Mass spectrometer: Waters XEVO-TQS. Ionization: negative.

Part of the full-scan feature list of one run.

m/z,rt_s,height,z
298.842,16,4.6e6,-
479.171,18,3.1e6,-
180.023,21,2.8e6,-
146.987,24,4.4e6,-
127.588,24,3.1e6,-
147.115,26,4.9e6,-
147.179,26,4.8e6,-
61.643,29,5.0e6,-
146.539,29,3.6e6,-
339.557,37,1.0e7,-
340.005,37,5.7e6,-
223.685,42,1.2e7,-
295.065,42,9.7e6,-
293.017,42,9.4e6,-
292.953,42,8.3e6,-
293.145,42,7.0e6,-
225.413,42,6.3e6,-
213.185,45,1.1e7,-
212.225,45,8.4e6,-
221.828,45,8.0e6,-
225.541,45,7.7e6,-
221.892,45,7.5e6,-
201.022,45,7.1e6,-
298.778,45,4.6e6,-
212.289,47,1.2e7,-
224.005,47,1.2e7,-
303.516,47,1.1e7,-
223.621,47,1.1e7,-
223.365,47,1.1e7,-
303.259,47,1.0e7,-
303.387,47,1.0e7,-
314.847,47,1.0e7,-
208.000,47,1.0e7,-
314.270,47,9.8e6,-
292.569,47,9.7e6,-
305.692,47,8.3e6,-
294.489,47,8.3e6,-
294.553,47,8.2e6,-
314.206,47,7.8e6,-
305.884,47,7.6e6,-
